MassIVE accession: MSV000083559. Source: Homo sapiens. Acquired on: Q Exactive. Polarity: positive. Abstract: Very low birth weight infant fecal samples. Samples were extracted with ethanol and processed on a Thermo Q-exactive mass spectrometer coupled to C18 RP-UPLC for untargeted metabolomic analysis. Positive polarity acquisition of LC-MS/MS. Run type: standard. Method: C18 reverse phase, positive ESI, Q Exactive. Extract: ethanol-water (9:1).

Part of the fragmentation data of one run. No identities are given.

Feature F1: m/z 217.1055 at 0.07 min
217.1053 (rel. 100)
195.0180 (rel. 2)
194.9436 (rel. 31)
193.9474 (rel. 2)
192.9487 (rel. 2)
177.0072 (rel. 10)
176.9723 (rel. 2)
173.0806 (rel. 11)
157.0263 (rel. 12)
155.0704 (rel. 12)
149.0122 (rel. 17)
131.0018 (rel. 3)
129.0547 (rel. 3)
111.0440 (rel. 7)
101.0596 (rel. 2)
89.0600 (rel. 4)
53.8999 (rel. 1)

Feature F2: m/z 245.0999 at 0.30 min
245.0997 (rel. 100)
228.1235 (rel. 30)
226.1077 (rel. 2)
222.9960 (rel. 3)
222.9750 (rel. 61)
221.9799 (rel. 4)
220.9804 (rel. 4)
208.9596 (rel. 10)
204.9644 (rel. 12)
204.0881 (rel. 2)
198.9889 (rel. 23)
192.9644 (rel. 39)
187.8989 (rel. 2)
180.9842 (rel. 3)
178.0860 (rel. 4)
174.9536 (rel. 4)
168.1022 (rel. 2)
164.9847 (rel. 3)
127.0868 (rel. 8)
121.0175 (rel. 2)
115.0368 (rel. 8)
112.0504 (rel. 2)
107.9669 (rel. 12)
84.9599 (rel. 3)
80.9482 (rel. 2)
73.0289 (rel. 2)
70.0654 (rel. 4)
62.9823 (rel. 2)
56.9655 (rel. 2)

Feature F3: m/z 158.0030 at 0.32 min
158.0030 (rel. 3)
153.9561 (rel. 5)
146.9613 (rel. 9)
144.9977 (rel. 3)
141.0910 (rel. 2)
140.1062 (rel. 3)
139.0753 (rel. 2)
135.9454 (rel. 7)
130.9821 (rel. 4)
130.0082 (rel. 2)
129.9785 (rel. 4)
128.9509 (rel. 17)
125.9612 (rel. 4)
125.0026 (rel. 100)
117.9596 (rel. 4)
115.9638 (rel. 6)
114.9715 (rel. 2)
113.9642 (rel. 3)
111.9683 (rel. 14)
111.0805 (rel. 4)
107.9503 (rel. 2)
106.9920 (rel. 57)
102.9702 (rel. 5)
97.0649 (rel. 8)
97.0077 (rel. 32)
95.0856 (rel. 4)
90.9768 (rel. 4)
90.9479 (rel. 3)
88.9686 (rel. 2)
84.9599 (rel. 24)
81.0173 (rel. 2)
79.0214 (rel. 32)
78.9972 (rel. 9)
69.0702 (rel. 4)
56.9653 (rel. 2)
55.9349 (rel. 9)

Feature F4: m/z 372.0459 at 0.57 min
327.2015 (rel. 3)
304.0575 (rel. 3)
285.0092 (rel. 2)
278.0780 (rel. 2)
261.0712 (rel. 16)
260.0681 (rel. 100)
233.0766 (rel. 5)
232.0735 (rel. 34)
177.1119 (rel. 3)
140.0684 (rel. 1)
133.0859 (rel. 14)
91.0574 (rel. 4)
90.0631 (rel. 1)
89.0598 (rel. 24)
73.0288 (rel. 4)

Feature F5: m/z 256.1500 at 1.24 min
250.9392 (rel. 12)
239.1490 (rel. 74)
232.9289 (rel. 24)
231.9338 (rel. 3)
214.9209 (rel. 3)
213.9234 (rel. 14)
204.9334 (rel. 7)
177.1129 (rel. 7)
176.9384 (rel. 5)
158.9282 (rel. 3)
151.0967 (rel. 5)
149.0600 (rel. 12)
140.0683 (rel. 96)
135.1173 (rel. 4)
133.0860 (rel. 70)
89.0599 (rel. 100)
87.0442 (rel. 4)
84.9600 (rel. 7)
81.0703 (rel. 4)
80.0138 (rel. 3)
71.0859 (rel. 4)
69.8793 (rel. 2)
69.0704 (rel. 4)
56.0248 (rel. 3)

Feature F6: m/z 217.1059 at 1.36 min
217.1052 (rel. 100)
195.0181 (rel. 12)
194.9438 (rel. 22)
177.1629 (rel. 2)
177.0073 (rel. 58)
176.9733 (rel. 2)
173.0817 (rel. 13)
167.0225 (rel. 13)
157.0267 (rel. 14)
155.0703 (rel. 14)
149.0122 (rel. 68)
131.0016 (rel. 24)
129.0697 (rel. 2)
129.0551 (rel. 3)
111.0442 (rel. 15)
105.0337 (rel. 2)
101.0598 (rel. 2)
96.1340 (rel. 1)
89.0595 (rel. 2)
83.0493 (rel. 2)
80.9481 (rel. 2)
56.9653 (rel. 3)

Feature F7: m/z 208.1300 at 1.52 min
208.1332 (rel. 24)
191.0698 (rel. 1)
184.9692 (rel. 14)
181.0289 (rel. 2)
174.9860 (rel. 2)
168.0369 (rel. 1)
165.1137 (rel. 2)
163.0186 (rel. 2)
162.0074 (rel. 4)
150.0655 (rel. 11)
149.0966 (rel. 1)
149.0600 (rel. 28)
143.9970 (rel. 59)
135.1164 (rel. 1)
125.9863 (rel. 31)
123.0809 (rel. 2)
121.0649 (rel. 2)
120.9810 (rel. 7)
105.0702 (rel. 1)
105.0338 (rel. 7)
103.0752 (rel. 1)
103.0392 (rel. 2)
102.9704 (rel. 23)
95.0858 (rel. 2)
93.0700 (rel. 2)
89.0600 (rel. 2)
87.0443 (rel. 7)
84.9599 (rel. 100)
73.0288 (rel. 2)
66.9579 (rel. 1)
60.0812 (rel. 2)
59.0497 (rel. 2)
58.0657 (rel. 1)

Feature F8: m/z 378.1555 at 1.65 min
378.1542 (rel. 15)
302.1395 (rel. 5)
288.1228 (rel. 11)
260.0923 (rel. 4)
229.1040 (rel. 12)
228.1019 (rel. 100)
228.0791 (rel. 5)
189.1144 (rel. 5)
188.1067 (rel. 29)
130.1622 (rel. 2)
89.0596 (rel. 3)
73.9402 (rel. 2)
71.0858 (rel. 3)

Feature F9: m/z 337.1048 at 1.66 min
337.1049 (rel. 96)
306.1325 (rel. 1)
294.1698 (rel. 24)
262.1436 (rel. 100)
248.1279 (rel. 7)
234.1492 (rel. 4)
234.1130 (rel. 7)
233.1050 (rel. 2)
216.1026 (rel. 18)
191.0939 (rel. 1)
190.1232 (rel. 4)
189.1148 (rel. 5)
188.1074 (rel. 8)
101.0599 (rel. 2)

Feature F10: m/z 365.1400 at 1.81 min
365.1362 (rel. 54)
320.1494 (rel. 16)
206.1176 (rel. 100)
205.2238 (rel. 3)
197.8875 (rel. 3)
114.9977 (rel. 3)
84.0566 (rel. 3)

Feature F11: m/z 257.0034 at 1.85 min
257.0038 (rel. 50)
250.9409 (rel. 18)
239.1490 (rel. 49)
234.9535 (rel. 8)
232.9285 (rel. 33)
214.9182 (rel. 7)
212.0710 (rel. 31)
204.9328 (rel. 11)
182.0339 (rel. 5)
158.9287 (rel. 9)
149.0609 (rel. 6)
140.0684 (rel. 100)
133.0859 (rel. 59)
89.0599 (rel. 83)
84.9600 (rel. 23)
62.0623 (rel. 4)

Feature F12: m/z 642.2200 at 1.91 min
613.1263 (rel. 2)
381.0557 (rel. 2)
372.0724 (rel. 3)
371.0693 (rel. 16)
365.1375 (rel. 7)
364.1374 (rel. 6)
364.0469 (rel. 1)
363.0425 (rel. 9)
354.0641 (rel. 1)
353.0587 (rel. 17)
346.1313 (rel. 1)
336.1075 (rel. 1)
335.0479 (rel. 7)
323.0559 (rel. 3)
318.0975 (rel. 12)
317.0389 (rel. 1)
301.0720 (rel. 1)
280.0933 (rel. 13)
279.0908 (rel. 100)
274.1068 (rel. 1)
256.0971 (rel. 4)
228.0664 (rel. 1)
226.0493 (rel. 1)
213.1125 (rel. 1)
208.0404 (rel. 1)
205.0472 (rel. 1)
204.0440 (rel. 40)
188.1072 (rel. 1)
156.0114 (rel. 13)
124.0870 (rel. 14)
108.0447 (rel. 4)
94.0650 (rel. 1)

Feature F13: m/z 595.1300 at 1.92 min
510.8169 (rel. 2)
486.3023 (rel. 3)
485.3053 (rel. 5)
376.9981 (rel. 3)
324.0574 (rel. 3)
323.0541 (rel. 9)
318.1333 (rel. 3)
318.0491 (rel. 13)
317.0465 (rel. 100)
316.9893 (rel. 8)
315.9987 (rel. 10)
314.9944 (rel. 20)
301.0728 (rel. 4)
279.9594 (rel. 2)
237.1115 (rel. 10)
204.0455 (rel. 3)
188.7833 (rel. 2)
88.9816 (rel. 2)
50.9355 (rel. 1)

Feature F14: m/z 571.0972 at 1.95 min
302.0752 (rel. 13)
301.0724 (rel. 100)
294.0158 (rel. 2)
293.0133 (rel. 17)
226.0262 (rel. 2)
146.0690 (rel. 4)

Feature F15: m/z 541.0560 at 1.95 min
272.0339 (rel. 7)
271.0316 (rel. 64)
157.0151 (rel. 6)
156.0114 (rel. 100)
116.0277 (rel. 4)
108.0444 (rel. 16)
92.0495 (rel. 9)

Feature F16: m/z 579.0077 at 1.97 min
579.0028 (rel. 8)
485.3032 (rel. 7)
367.3461 (rel. 4)
363.0110 (rel. 21)
344.9998 (rel. 85)
326.9878 (rel. 7)
309.9891 (rel. 16)
308.9870 (rel. 100)
302.0756 (rel. 18)
301.0725 (rel. 84)
290.0122 (rel. 6)
272.0017 (rel. 6)
118.9953 (rel. 4)
73.9679 (rel. 3)
72.9512 (rel. 4)
68.9217 (rel. 3)

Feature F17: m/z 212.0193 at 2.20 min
203.9850 (rel. 4)
201.9467 (rel. 1)
195.1218 (rel. 1)
190.0020 (rel. 4)
189.0037 (rel. 9)
185.9742 (rel. 3)
179.9987 (rel. 1)
177.0910 (rel. 1)
157.0228 (rel. 3)
156.0114 (rel. 13)
152.0069 (rel. 5)
150.0634 (rel. 16)
149.0599 (rel. 100)
149.0126 (rel. 1)
147.9897 (rel. 3)
145.0420 (rel. 1)
108.0445 (rel. 5)
106.9634 (rel. 1)
106.0368 (rel. 7)
105.0336 (rel. 59)
99.0438 (rel. 1)
95.0856 (rel. 1)
95.0490 (rel. 3)
93.0702 (rel. 1)
92.0496 (rel. 1)
89.0599 (rel. 5)
88.9528 (rel. 4)
88.0759 (rel. 5)
84.9598 (rel. 1)
81.0702 (rel. 1)

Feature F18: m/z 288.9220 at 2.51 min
272.0921 (rel. 13)
271.9482 (rel. 3)
266.9095 (rel. 3)
244.0976 (rel. 7)
220.9349 (rel. 24)
190.0975 (rel. 3)
166.0976 (rel. 5)
129.8881 (rel. 3)
95.0854 (rel. 3)
90.9768 (rel. 100)
89.0599 (rel. 3)
81.0701 (rel. 3)
57.0705 (rel. 4)

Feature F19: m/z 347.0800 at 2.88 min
347.0805 (rel. 100)
270.1107 (rel. 9)
149.0605 (rel. 12)
90.9768 (rel. 18)
89.0595 (rel. 7)
80.9482 (rel. 54)
80.1045 (rel. 7)
64.9782 (rel. 7)

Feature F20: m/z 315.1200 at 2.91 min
150.0633 (rel. 10)
149.0600 (rel. 100)
106.0371 (rel. 1)
105.0336 (rel. 18)

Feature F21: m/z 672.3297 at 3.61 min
315.1416 (rel. 7)
314.1382 (rel. 40)
287.1104 (rel. 4)
286.1072 (rel. 27)
269.1001 (rel. 15)
268.0968 (rel. 100)

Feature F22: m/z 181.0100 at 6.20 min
171.9777 (rel. 2)
164.0820 (rel. 7)
148.9619 (rel. 3)
141.0658 (rel. 3)
140.9960 (rel. 19)
140.0818 (rel. 4)
139.9880 (rel. 92)
139.0979 (rel. 3)
132.9667 (rel. 1)
126.0664 (rel. 1)
125.9724 (rel. 5)
123.0552 (rel. 1)
117.9810 (rel. 4)
116.9720 (rel. 100)
115.9643 (rel. 2)
114.9564 (rel. 3)
98.9613 (rel. 9)
82.0290 (rel. 1)
57.9353 (rel. 3)

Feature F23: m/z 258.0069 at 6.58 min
191.0158 (rel. 2)
190.0199 (rel. 22)
155.9647 (rel. 2)
148.0095 (rel. 7)
147.0143 (rel. 19)
122.9827 (rel. 2)
107.0603 (rel. 1)
105.0037 (rel. 13)
104.0083 (rel. 80)
90.9767 (rel. 10)
87.9771 (rel. 100)
80.9481 (rel. 8)
80.9096 (rel. 1)
62.9822 (rel. 3)
59.0611 (rel. 2)

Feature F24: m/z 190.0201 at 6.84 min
174.1031 (rel. 2)
173.0816 (rel. 8)
172.0870 (rel. 14)
151.1109 (rel. 3)
150.1029 (rel. 4)
150.0659 (rel. 2)
149.9309 (rel. 1)
149.1072 (rel. 4)
149.0825 (rel. 10)
149.0705 (rel. 6)
148.9938 (rel. 3)
148.0868 (rel. 14)
148.0096 (rel. 2)
147.0142 (rel. 3)
136.9599 (rel. 2)
133.0763 (rel. 2)
130.0249 (rel. 2)
125.0710 (rel. 10)
123.9723 (rel. 2)
121.9744 (rel. 4)
121.9654 (rel. 7)
120.9651 (rel. 3)
118.9497 (rel. 2)
109.0762 (rel. 3)
108.9044 (rel. 3)
108.0558 (rel. 3)
107.9670 (rel. 3)
107.0605 (rel. 14)
105.0037 (rel. 31)
104.0084 (rel. 100)
87.9771 (rel. 70)
84.0445 (rel. 5)
80.9482 (rel. 2)
73.0288 (rel. 4)
66.0342 (rel. 2)
62.9822 (rel. 6)

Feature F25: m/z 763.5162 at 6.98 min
102.0744 (rel. 3)
101.0711 (rel. 100)
60.0449 (rel. 10)
59.0609 (rel. 31)

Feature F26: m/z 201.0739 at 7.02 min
201.0735 (rel. 59)
192.0833 (rel. 1)
184.0457 (rel. 2)
178.0043 (rel. 1)
174.1028 (rel. 2)
161.1070 (rel. 1)
161.0949 (rel. 2)
161.0696 (rel. 5)
161.0188 (rel. 1)
160.0993 (rel. 1)
160.0872 (rel. 6)
159.0913 (rel. 1)
128.1435 (rel. 7)
90.9767 (rel. 100)
59.0608 (rel. 1)

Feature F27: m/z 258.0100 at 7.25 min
191.0155 (rel. 4)
190.0200 (rel. 25)
155.9646 (rel. 4)
148.0093 (rel. 4)
147.0143 (rel. 19)
124.0871 (rel. 1)
122.9830 (rel. 1)
120.9873 (rel. 1)
107.0607 (rel. 1)
105.0038 (rel. 12)
104.0084 (rel. 73)
90.9768 (rel. 11)
87.9772 (rel. 100)
80.9481 (rel. 14)
62.9823 (rel. 1)

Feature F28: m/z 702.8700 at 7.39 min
527.1207 (rel. 4)
434.8599 (rel. 3)
408.0252 (rel. 3)
362.9257 (rel. 11)
226.9516 (rel. 100)
158.9640 (rel. 47)
90.9767 (rel. 43)
90.9006 (rel. 2)
89.0594 (rel. 3)
62.9064 (rel. 2)
59.0498 (rel. 6)

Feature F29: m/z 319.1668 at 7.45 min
319.1663 (rel. 100)
243.7689 (rel. 1)
209.9948 (rel. 1)
202.2059 (rel. 1)
184.8889 (rel. 12)
164.1508 (rel. 1)
90.9768 (rel. 5)
87.9770 (rel. 2)
82.9451 (rel. 16)
80.9480 (rel. 2)
65.9451 (rel. 1)
64.9778 (rel. 3)
59.0611 (rel. 1)

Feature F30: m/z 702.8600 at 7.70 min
430.9140 (rel. 4)
362.9270 (rel. 14)
339.2899 (rel. 3)
294.9384 (rel. 5)
227.9555 (rel. 3)
226.9519 (rel. 100)
158.9644 (rel. 53)
90.9768 (rel. 45)

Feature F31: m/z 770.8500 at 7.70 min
430.9144 (rel. 7)
363.9296 (rel. 1)
362.9268 (rel. 17)
294.9391 (rel. 4)
227.9552 (rel. 4)
226.9519 (rel. 100)
185.0775 (rel. 2)
184.0736 (rel. 19)
159.9674 (rel. 1)
158.9643 (rel. 46)
146.9821 (rel. 2)
90.9768 (rel. 42)
86.0966 (rel. 3)
